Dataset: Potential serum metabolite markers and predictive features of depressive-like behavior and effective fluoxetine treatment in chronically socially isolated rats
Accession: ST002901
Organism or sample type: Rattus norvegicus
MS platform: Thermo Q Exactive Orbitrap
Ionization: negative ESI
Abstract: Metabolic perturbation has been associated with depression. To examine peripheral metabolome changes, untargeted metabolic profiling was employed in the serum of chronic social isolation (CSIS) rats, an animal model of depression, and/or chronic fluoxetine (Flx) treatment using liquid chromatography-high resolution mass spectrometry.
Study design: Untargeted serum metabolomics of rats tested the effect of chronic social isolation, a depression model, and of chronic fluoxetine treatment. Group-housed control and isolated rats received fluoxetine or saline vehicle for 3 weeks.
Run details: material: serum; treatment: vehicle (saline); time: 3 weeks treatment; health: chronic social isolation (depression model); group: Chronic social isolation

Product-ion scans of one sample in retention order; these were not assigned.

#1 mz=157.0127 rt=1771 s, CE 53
51.0328 = 41, 89.0255 = 100, 108.9958 = 52, 146.0608 = 61

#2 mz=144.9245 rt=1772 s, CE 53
83.0504 = 100, 83.8918 = 86, 94.8886 = 86, 97.0192 = 96

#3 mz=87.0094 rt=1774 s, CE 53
60.1398 = 93, 73.3440 = 100, 73.7039 = 99

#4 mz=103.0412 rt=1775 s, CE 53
53.8060 = 94, 53.9655 = 86, 61.8164 = 94, 62.4482 = 82, 66.2841 = 91, 73.7520 = 94, 82.5925 = 98, 89.5734 = 100, 95.4762 = 96

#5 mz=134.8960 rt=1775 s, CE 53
69.0241 = 35, 81.8915 = 37, 91.9916 = 38, 134.8964 = 100

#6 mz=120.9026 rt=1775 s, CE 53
52.9828 = 77, 59.8389 = 95, 60.2318 = 89, 65.3628 = 87, 77.7375 = 89, 91.7512 = 91, 108.9224 = 100

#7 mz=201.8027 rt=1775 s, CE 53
50.2065 = 73, 67.6139 = 92, 72.9174 = 83, 75.6930 = 81, 88.7313 = 79, 90.0062 = 98, 143.4306 = 86, 144.6010 = 100, 148.0233 = 92

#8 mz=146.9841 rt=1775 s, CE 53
52.4398 = 2, 60.3996 = 2, 61.2735 = 2, 61.9883 = 100, 65.6800 = 3, 89.0251 = 3, 98.4636 = 2, 118.8573 = 3, 143.2985 = 3

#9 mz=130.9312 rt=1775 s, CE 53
68.5308 = 96, 71.0966 = 100, 83.1282 = 97

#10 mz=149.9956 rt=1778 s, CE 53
57.2348 = 39, 60.5945 = 36, 67.4850 = 42, 100.7775 = 42, 106.0061 = 57, 106.1068 = 45, 149.9957 = 100

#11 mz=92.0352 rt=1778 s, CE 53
65.0072 = 16, 65.3950 = 20, 84.7343 = 18, 90.4230 = 20, 92.0354 = 100

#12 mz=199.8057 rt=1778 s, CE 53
61.9876 = 34, 162.8404 = 100, 164.8372 = 96, 192.9580 = 34, 199.8055 = 68

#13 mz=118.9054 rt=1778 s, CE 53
58.0383 = 84, 60.7967 = 77, 77.7250 = 72, 93.1947 = 100, 101.6184 = 89, 114.1395 = 94

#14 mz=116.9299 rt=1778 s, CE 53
52.2375 = 10, 53.2980 = 9, 62.7852 = 10, 73.6121 = 11, 73.7118 = 11, 86.2759 = 11, 99.9268 = 96, 116.9301 = 100

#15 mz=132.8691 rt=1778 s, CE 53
52.3229 = 33, 69.3526 = 33, 78.3139 = 38, 91.9757 = 46, 95.3285 = 39, 100.2301 = 37, 132.8695 = 100

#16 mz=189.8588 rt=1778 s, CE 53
58.0736 = 33, 61.9882 = 97, 143.8662 = 100, 175.7839 = 43

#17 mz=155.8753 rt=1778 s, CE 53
52.5210 = 96, 53.1333 = 100, 53.3449 = 77, 65.7983 = 95, 71.9575 = 96, 85.3889 = 88, 91.6463 = 91, 92.7123 = 94

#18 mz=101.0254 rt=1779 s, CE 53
50.5883 = 98, 57.3646 = 90, 62.2290 = 100, 63.1567 = 84, 68.0336 = 96

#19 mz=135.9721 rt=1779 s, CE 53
54.7439 = 87, 56.6368 = 73, 61.8360 = 78, 63.0772 = 100, 74.2164 = 90, 82.3475 = 78, 90.4015 = 100, 118.8328 = 90, 130.0507 = 90

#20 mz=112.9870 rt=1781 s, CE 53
58.7029 = 8, 68.9959 = 100, 79.9684 = 10, 89.8090 = 10, 91.9738 = 13

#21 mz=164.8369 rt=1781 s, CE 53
54.9845 = 52, 84.9937 = 63, 93.8569 = 73, 99.0871 = 65, 164.8375 = 100

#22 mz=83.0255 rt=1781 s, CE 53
57.3578 = 68, 58.2697 = 68, 70.2568 = 83, 71.5704 = 68, 79.3106 = 75, 83.0256 = 100

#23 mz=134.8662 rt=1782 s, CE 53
82.9864 = 46, 91.9746 = 79, 134.8668 = 100

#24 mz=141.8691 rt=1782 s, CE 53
59.0839 = 89, 60.2039 = 92, 70.2505 = 93, 122.8230 = 85, 124.6162 = 86, 126.1042 = 100, 131.5258 = 82

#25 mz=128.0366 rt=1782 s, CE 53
55.8593 = 76, 77.5712 = 78, 97.9937 = 88, 111.5917 = 90, 126.5340 = 100

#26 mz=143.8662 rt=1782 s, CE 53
52.4808 = 74, 54.6431 = 78, 58.1771 = 75, 62.6204 = 72, 66.0112 = 78, 91.9747 = 100, 93.6852 = 79, 119.4249 = 81

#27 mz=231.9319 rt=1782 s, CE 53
61.9882 = 100, 94.9843 = 43, 99.9272 = 46, 101.9885 = 61, 134.1235 = 49, 169.2020 = 44, 176.7979 = 51

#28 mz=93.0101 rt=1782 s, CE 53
50.5088 = 46, 65.0144 = 82, 65.6050 = 50, 68.2833 = 51, 76.2676 = 61, 87.2168 = 51, 90.7712 = 53, 93.0102 = 100

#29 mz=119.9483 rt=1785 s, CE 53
56.3501 = 5, 61.9883 = 100, 67.0936 = 7

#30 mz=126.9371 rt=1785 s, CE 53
52.3592 = 80, 57.8853 = 85, 72.0797 = 83, 80.7293 = 84, 82.9467 = 100, 88.2450 = 83

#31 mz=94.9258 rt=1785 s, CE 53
51.1860 = 71, 53.6351 = 79, 58.5719 = 93, 63.7049 = 93, 69.7652 = 92, 74.2187 = 93, 80.8438 = 90, 91.4806 = 100, 92.0202 = 92, 94.9266 = 97

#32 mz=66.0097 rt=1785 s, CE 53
53.1838 = 5, 53.4951 = 6, 66.0097 = 100

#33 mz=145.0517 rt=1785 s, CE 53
62.5984 = 74, 64.2563 = 76, 72.0390 = 83, 90.4450 = 79, 110.9685 = 100

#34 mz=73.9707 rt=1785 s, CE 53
52.7786 = 93, 72.4113 = 100

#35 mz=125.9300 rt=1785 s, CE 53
53.1927 = 59, 56.8911 = 61, 65.0928 = 60, 91.9748 = 100, 105.8163 = 81

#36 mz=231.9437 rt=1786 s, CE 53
59.4228 = 81, 61.9882 = 100, 66.7390 = 69, 71.6758 = 65, 77.9083 = 80, 87.1528 = 67, 103.5411 = 71, 168.2102 = 72

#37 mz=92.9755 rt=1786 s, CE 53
65.0142 = 100, 72.3321 = 92, 76.5098 = 79

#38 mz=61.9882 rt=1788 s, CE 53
61.9883 = 100

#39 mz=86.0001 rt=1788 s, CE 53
57.3060 = 18, 59.7537 = 17, 83.6819 = 19, 86.0002 = 100

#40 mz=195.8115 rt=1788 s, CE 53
85.0121 = 11, 160.8434 = 100, 163.9009 = 12, 195.8115 = 30

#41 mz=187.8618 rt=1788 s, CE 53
61.9882 = 100, 81.0401 = 31, 83.9512 = 31, 106.0278 = 35, 141.8689 = 88, 159.0187 = 36, 159.8807 = 42

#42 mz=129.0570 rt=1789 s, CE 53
53.9975 = 85, 55.2407 = 79, 58.5913 = 86, 59.6305 = 100, 86.5146 = 100

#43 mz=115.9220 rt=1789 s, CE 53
54.8044 = 78, 54.8120 = 70, 63.7649 = 79, 64.1351 = 88, 89.6719 = 93, 91.9743 = 100

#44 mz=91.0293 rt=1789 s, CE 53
50.5051 = 76, 51.2126 = 77, 54.3953 = 100, 60.0360 = 96, 60.4242 = 96

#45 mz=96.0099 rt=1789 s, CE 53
50.0032 = 67, 51.8322 = 51, 53.6274 = 52, 56.6012 = 40, 59.2215 = 45, 68.0144 = 100, 79.8590 = 49, 86.9188 = 48, 89.2881 = 49

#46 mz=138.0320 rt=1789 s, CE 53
51.7603 = 84, 56.6489 = 100, 69.0894 = 92

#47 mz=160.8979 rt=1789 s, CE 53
51.0998 = 86, 57.1568 = 91, 62.5653 = 100, 80.7529 = 81, 94.5914 = 95, 158.8879 = 100

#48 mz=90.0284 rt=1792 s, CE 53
78.0425 = 18, 87.9782 = 18, 90.0284 = 100

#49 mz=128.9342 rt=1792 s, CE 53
54.1851 = 32, 64.7018 = 35, 68.6678 = 38, 70.1495 = 38, 84.9437 = 100, 88.3630 = 36, 107.1577 = 37

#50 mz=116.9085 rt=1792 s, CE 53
53.6521 = 11, 54.6767 = 10, 73.0297 = 16, 92.8065 = 13, 99.9269 = 100

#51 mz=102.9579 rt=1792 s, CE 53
55.5765 = 100
